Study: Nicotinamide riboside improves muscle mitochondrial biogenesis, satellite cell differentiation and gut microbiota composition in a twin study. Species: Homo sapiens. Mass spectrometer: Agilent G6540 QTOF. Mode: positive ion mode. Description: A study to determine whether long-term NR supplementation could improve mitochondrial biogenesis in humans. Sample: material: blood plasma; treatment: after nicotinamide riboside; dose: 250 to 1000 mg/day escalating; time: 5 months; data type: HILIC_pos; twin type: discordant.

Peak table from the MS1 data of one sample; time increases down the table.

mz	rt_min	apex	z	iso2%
378.323	6.36	4.0e2	-	-
190.119	6.37	1.6e3	-	-
104.071	6.37	1.5e3	-	-
707.491	6.37	5.5e2	-	-
409.371	6.37	4.7e2	-	-
451.050	6.37	4.2e2	-	-
288.290	6.39	1.4e3	-	-
280.093	6.39	4.5e2	-	-
350.326	6.41	1.2e3	-	-
500.044	6.41	8.5e2	-	-
493.086	6.41	7.5e2	-	-
478.063	6.42	2.0e3	-	-
823.068	6.42	6.1e2	-	-
90.935	6.42	4.5e2	-	-
1427.997	6.42	4.5e2	-	-
1060.010	6.43	2.2e3	-	-
824.069	6.43	1.6e3	1	-
1059.006	6.43	1.2e3	-	-
537.534	6.43	1.1e3	-	-
303.027	6.43	7.7e2	-	-
712.001	6.43	4.7e2	-	-
237.092	6.44	6.1e2	-	-
162.074	6.44	5.2e2	-	-
1381.032	6.44	4.9e2	-	-
331.053	6.44	4.5e2	-	-
378.326	6.44	4.3e2	-	-
367.002	6.44	4.2e2	-	-
789.987	6.44	4.0e2	-	-
345.022	6.45	2.4e3	-	-
1036.027	6.45	2.0e3	-	-
150.076	6.45	1.7e3	-	-
1436.953	6.45	1.6e3	-	-
1092.955	6.45	1.0e3	1	-
690.024	6.45	9.9e2	-	-
1382.035	6.45	8.8e2	-	-
1035.030	6.45	8.2e2	-	-
746.947	6.45	5.8e2	-	-
1434.956	6.45	5.7e2	1	-
325.202	6.45	5.1e2	-	-
282.279	6.45	4.6e2	-	-
351.328	6.45	4.5e2	-	-
717.008	6.45	4.3e2	-	-
1383.032	6.46	1.7e3	1	89
1405.017	6.46	1.1e3	1	102
244.192	6.46	9.0e2	-	-
787.949	6.46	8.2e2	-	-
114.055	6.46	7.0e2	-	-
302.019	6.46	6.1e2	-	-
180.088	6.46	6.0e2	-	-
1090.950	6.46	5.8e2	-	-
1076.992	6.46	5.3e2	-	-
1458.934	6.46	4.1e2	1	-
218.115	6.47	2.4e3	-	-
201.087	6.47	8.3e2	-	-
231.096	6.47	7.2e2	-	-
428.335	6.47	6.8e2	-	-
212.147	6.47	6.7e2	-	-
1076.979	6.47	5.4e2	-	-
169.059	6.47	4.8e2	-	-
235.094	6.47	4.5e2	-	-
1089.953	6.47	4.2e2	-	-
1420.985	6.47	4.0e2	-	-
349.022	6.48	9.5e2	-	-
1058.007	6.48	6.6e2	-	-
146.080	6.48	5.1e2	-	-
182.986	6.48	4.5e2	-	-
1427.004	6.48	4.5e2	-	-
1113.934	6.48	3.8e2	-	-
367.991	6.49	2.1e3	-	-
716.011	6.49	1.1e3	-	-
308.294	6.49	1.0e3	-	-
311.123	6.49	7.4e2	-	-
239.151	6.49	5.8e2	-	-
786.957	6.49	5.4e2	-	-
538.538	6.49	5.4e2	-	-
1082.996	6.50	8.5e2	-	-
382.992	6.50	6.9e2	-	-
232.014	6.50	6.1e2	-	-
381.986	6.50	5.6e2	-	-
703.515	6.50	5.2e2	-	-
273.041	6.50	5.0e2	-	-
487.947	6.51	1.1e3	1	-
736.989	6.51	9.8e2	-	-
713.002	6.51	8.7e2	-	-
483.408	6.51	7.6e2	-	-
729.973	6.51	5.3e2	-	-
390.980	6.52	1.2e3	-	-
1081.992	6.52	6.7e2	-	-
1080.994	6.52	4.8e2	-	-
516.099	6.52	4.7e2	-	-
809.931	6.52	4.4e2	-	-
155.117	6.52	3.9e2	-	-
735.982	6.53	1.1e3	-	-
125.089	6.53	5.8e2	-	-
171.149	6.53	4.5e2	-	-
513.417	6.53	4.4e2	-	-
157.061	6.54	7.0e2	-	-
193.143	6.54	6.7e2	-	-
116.070	6.54	6.3e2	-	-
322.285	6.54	5.1e2	-	-
521.104	6.55	2.4e3	-	-
113.071	6.55	2.2e3	-	-
544.093	6.55	2.1e3	1	-
70.065	6.55	1.4e3	-	-
867.112	6.55	1.2e3	-	-
868.121	6.55	1.2e3	1	-
889.097	6.55	1.1e3	1	-
115.086	6.55	1.0e3	-	-
543.087	6.55	8.4e2	-	-
566.074	6.55	6.2e2	-	-
344.012	6.55	4.3e2	-	-
679.514	6.55	4.2e2	-	-
203.065	6.55	4.2e2	-	-
285.296	6.55	4.0e2	-	-
212.144	6.56	7.8e2	-	-
102.054	6.56	4.1e2	-	-
264.119	6.57	1.2e3	-	-
664.457	6.57	7.1e2	1	-
143.118	6.57	6.6e2	-	-
316.321	6.57	4.6e2	-	-
584.473	6.58	6.1e2	-	-
428.337	6.58	6.1e2	-	-
164.090	6.59	1.9e3	-	-
353.135	6.59	1.6e3	-	-
196.060	6.59	8.1e2	-	-
389.974	6.60	7.4e2	-	-
112.039	6.60	4.8e2	-	-
468.091	6.60	4.7e2	-	-
203.061	6.61	4.9e2	-	-
382.992	6.61	4.0e2	-	-
540.446	6.62	8.6e2	1	-
243.286	6.62	8.1e2	-	-
239.149	6.62	6.3e2	-	-
363.308	6.62	5.0e2	-	-
395.360	6.62	4.8e2	-	-
184.143	6.63	5.0e2	-	-
382.926	6.63	4.3e2	-	-
523.855	6.63	3.8e2	-	-
488.957	6.64	5.3e2	-	-
644.494	6.64	4.3e2	-	-
141.102	6.65	5.2e2	-	-
311.314	6.65	4.4e2	-	-
322.288	6.66	4.9e2	-	-
137.069	6.66	4.6e2	-	-
138.059	6.66	4.3e2	-	-
168.076	6.66	4.1e2	-	-
384.347	6.67	9.7e2	-	-
199.131	6.67	9.4e2	-	-
197.130	6.67	4.2e2	-	-
147.983	6.67	4.0e2	-	-
145.985	6.68	6.2e2	-	-
724.981	6.68	5.0e2	-	-
365.104	6.68	4.4e2	-	-
242.221	6.68	4.3e2	-	-
195.148	6.68	4.1e2	-	-
243.206	6.68	4.1e2	-	-
237.233	6.69	6.6e2	-	-
133.061	6.69	5.7e2	-	-
169.061	6.69	5.1e2	-	-
145.076	6.69	4.8e2	-	-
139.122	6.70	1.4e3	-	-
276.195	6.70	7.4e2	-	-
308.295	6.70	6.4e2	-	-
149.024	6.71	5.5e2	-	-
419.997	6.72	8.0e2	-	-
351.330	6.72	3.9e2	-	-
105.954	6.73	1.3e3	-	-
189.087	6.73	1.2e3	-	-
428.384	6.73	4.3e2	-	-
453.399	6.73	4.1e2	-	-
563.092	6.74	8.7e2	-	-
585.072	6.74	6.4e2	-	-
262.140	6.74	5.6e2	-	-
595.046	6.74	5.1e2	-	-
279.160	6.74	4.3e2	-	-
214.181	6.74	3.8e2	-	-
1245.645	6.75	6.9e2	-	-
229.198	6.75	5.7e2	-	-
210.160	6.75	5.1e2	-	-
139.050	6.75	4.6e2	-	-
325.201	6.75	4.2e2	-	-
315.081	6.76	6.8e2	-	-
223.988	6.76	6.0e2	-	-
137.071	6.76	4.3e2	-	-
225.132	6.77	8.0e2	-	-
261.047	6.77	6.8e2	-	-
398.372	6.77	4.4e2	-	-
227.174	6.78	8.5e2	-	-
242.224	6.78	4.2e2	-	-
310.311	6.79	2.2e3	-	-
208.135	6.79	5.2e2	-	-
199.141	6.79	5.1e2	-	-
185.056	6.80	1.1e3	-	-
123.055	6.80	7.5e2	-	-
437.348	6.80	4.1e2	-	-
143.117	6.80	4.0e2	-	-
557.445	6.80	3.8e2	-	-
308.295	6.81	7.3e2	-	-
184.144	6.81	4.5e2	-	-
409.370	6.81	4.3e2	-	-
428.336	6.81	4.1e2	-	-
226.181	6.82	7.1e2	-	-
384.405	6.82	4.9e2	-	-
272.234	6.82	3.9e2	-	-
205.082	6.83	8.8e2	-	-
189.134	6.83	7.3e2	-	-
358.369	6.83	4.7e2	-	-
421.998	6.83	4.1e2	-	-
219.098	6.84	9.3e2	-	-
274.188	6.85	8.3e2	-	-
565.567	6.85	6.6e2	1	-
676.676	6.85	4.3e2	-	-
416.262	6.86	1.8e3	-	-
114.066	6.86	6.6e2	-	-
175.145	6.87	1.8e3	-	-
123.085	6.88	1.1e3	-	-
122.054	6.88	9.7e2	-	-
458.271	6.88	8.0e2	-	-
708.510	6.88	5.7e2	-	-
316.322	6.88	3.9e2	-	-
208.131	6.90	5.4e2	-	-
165.111	6.90	4.0e2	-	-
311.311	6.91	6.0e2	-	-
675.678	6.91	4.8e2	-	-
425.370	6.92	5.7e2	-	-
340.349	6.92	5.1e2	-	-
212.146	6.92	4.3e2	-	-
244.190	6.94	7.5e2	-	-
350.323	6.94	7.1e2	-	-
199.130	6.94	6.1e2	-	-
203.062	6.94	5.0e2	-	-
707.492	6.94	4.6e2	-	-
1060.568	6.96	4.1e2	-	-
170.126	6.97	6.1e2	-	-
162.113	6.97	5.5e2	-	-
658.507	6.97	4.8e2	-	-
184.109	6.97	4.5e2	-	-
242.219	6.97	3.8e2	-	-
524.067	6.98	7.1e2	-	-
184.145	6.98	5.3e2	-	-
501.082	6.98	4.8e2	-	-
195.185	6.98	4.2e2	-	-
130.086	6.98	4.2e2	-	-
213.197	6.98	4.0e2	-	-
365.065	6.99	1.2e3	-	-
502.085	6.99	9.8e2	-	-
373.068	6.99	8.4e2	-	-
364.058	6.99	6.7e2	-	-
375.066	6.99	6.6e2	-	-
395.357	6.99	6.2e2	-	-
83.060	6.99	5.9e2	-	-
157.135	6.99	5.1e2	-	-
243.288	6.99	5.0e2	-	-
240.029	6.99	5.0e2	-	-
377.093	6.99	4.3e2	-	-
200.041	7.00	1.3e3	-	-
256.002	7.00	6.2e2	-	-
111.055	7.01	6.4e2	-	-
198.159	7.01	4.0e2	-	-
217.998	7.02	5.1e2	-	-
453.397	7.02	4.2e2	-	-
336.317	7.03	5.8e2	-	-
225.132	7.04	6.1e2	-	-
114.054	7.04	5.3e2	-	-
162.124	7.04	4.8e2	-	-
229.198	7.05	4.6e2	-	-
123.055	7.05	4.3e2	-	-
398.371	7.05	4.1e2	-	-
141.959	7.06	1.0e3	-	-
143.117	7.06	4.7e2	-	-
126.103	7.07	9.9e2	-	-
243.288	7.08	5.0e2	-	-
533.788	7.09	1.0e3	-	-
710.395	7.09	9.0e2	-	-
237.232	7.09	5.0e2	-	-
239.149	7.09	4.7e2	-	-
356.199	7.10	1.2e3	-	-
533.288	7.10	9.4e2	-	-
142.098	7.10	5.7e2	-	-
355.859	7.11	1.1e3	-	-
193.141	7.11	8.0e2	-	-
382.377	7.11	7.6e2	-	-
152.118	7.11	6.8e2	-	-
203.061	7.11	4.6e2	-	-
130.159	7.13	2.0e3	-	-
708.505	7.13	7.6e2	-	-
340.351	7.13	4.7e2	-	-
116.071	7.14	1.6e3	-	-
158.093	7.14	1.1e3	-	-
272.234	7.14	6.7e2	-	-
267.016	7.14	5.2e2	-	-
275.043	7.14	5.1e2	-	-
371.212	7.15	1.5e3	-	-
130.097	7.15	9.5e2	-	-
403.149	7.15	7.0e2	-	-
272.173	7.15	6.0e2	-	-
391.341	7.15	4.8e2	-	-
219.083	7.15	4.2e2	-	-
114.056	7.15	3.8e2	-	-
336.322	7.16	6.2e2	-	-
277.045	7.16	5.4e2	-	-
311.313	7.16	4.9e2	-	-
103.049	7.16	4.5e2	-	-
409.377	7.16	4.4e2	-	-
521.127	7.16	4.3e2	-	-
115.087	7.17	4.3e2	-	-
212.143	7.18	7.5e2	-	-
428.340	7.18	4.0e2	-	-
174.956	7.19	5.0e2	-	-
195.184	7.19	4.7e2	-	-
227.175	7.20	7.1e2	-	-
243.288	7.21	6.0e2	-	-
176.953	7.21	4.8e2	-	-
185.127	7.21	3.9e2	-	-
184.985	7.23	1.2e3	-	-
162.113	7.23	5.8e2	-	-
157.134	7.23	4.0e2	-	-
191.139	7.23	4.0e2	-	-
114.055	7.24	7.4e2	-	-
125.986	7.24	6.8e2	-	-
111.055	7.24	6.2e2	-	-
378.320	7.24	3.9e2	-	-
385.353	7.24	3.9e2	-	-
186.982	7.25	6.1e2	-	-
469.392	7.25	3.8e2	-	-
413.263	7.26	5.9e2	-	-
425.366	7.26	5.0e2	-	-
229.197	7.26	4.6e2	-	-
123.085	7.27	9.5e2	-	-
428.337	7.27	5.3e2	-	-
165.111	7.27	3.9e2	-	-
773.929	7.28	8.7e2	-	-
347.137	7.29	1.4e3	-	-
169.095	7.29	1.1e3	-	-
349.139	7.29	1.0e3	-	-
143.118	7.29	6.8e2	-	-
247.039	7.29	6.3e2	-	-
493.120	7.29	5.6e2	-	-
707.490	7.29	4.2e2	-	-
363.310	7.29	3.8e2	-	-
615.488	7.29	3.8e2	-	-
129.102	7.30	1.5e3	-	-
255.158	7.31	5.0e2	-	-
242.220	7.31	5.0e2	-	-
237.010	7.31	4.7e2	-	-
168.123	7.32	6.1e2	-	-
112.039	7.32	4.6e2	-	-
395.353	7.33	5.3e2	-	-
316.322	7.33	5.1e2	-	-
282.277	7.33	4.1e2	-	-
439.381	7.34	5.8e2	-	-
90.935	7.34	4.8e2	-	-
125.986	7.34	4.4e2	-	-
70.065	7.35	1.6e3	-	-
319.105	7.35	1.2e3	-	-
227.174	7.35	8.2e2	-	-
600.467	7.35	5.1e2	-	-
239.149	7.36	5.8e2	-	-
255.004	7.36	5.5e2	-	-
233.023	7.36	5.2e2	-	-
103.050	7.36	5.0e2	-	-
212.141	7.36	4.2e2	-	-
336.319	7.37	4.9e2	-	-
162.114	7.37	3.8e2	-	-
182.985	7.38	1.8e3	-	-
584.472	7.38	4.9e2	-	-
203.065	7.38	4.8e2	-	-
251.187	7.38	4.2e2	-	-
125.071	7.38	3.9e2	-	-
312.364	7.38	3.9e2	-	-
395.357	7.39	6.1e2	-	-
172.957	7.40	8.5e2	-	-
377.328	7.40	4.9e2	-	-
213.196	7.42	3.9e2	-	-
244.193	7.43	7.8e2	-	-
276.196	7.43	7.6e2	-	-
658.510	7.43	4.9e2	-	-
141.959	7.44	1.3e3	-	-
325.202	7.45	3.8e2	-	-
276.119	7.46	1.5e3	-	-
162.126	7.46	4.9e2	-	-
114.065	7.46	4.2e2	-	-
193.929	7.46	3.8e2	-	-
145.985	7.49	5.5e2	-	-
289.293	7.49	3.8e2	-	-
229.198	7.50	5.1e2	-	-
364.342	7.51	7.4e2	-	-
358.090	7.51	4.4e2	-	-
137.070	7.51	4.3e2	-	-
312.363	7.52	6.7e2	-	-
273.254	7.53	5.5e2	-	-
644.493	7.53	5.1e2	-	-
157.133	7.53	4.7e2	-	-
336.324	7.54	6.8e2	-	-
226.159	7.54	6.3e2	-	-
140.961	7.54	6.0e2	-	-
181.988	7.54	4.8e2	-	-
136.111	7.55	7.3e2	-	-
384.401	7.55	6.5e2	-	-
355.012	7.56	1.4e3	-	-
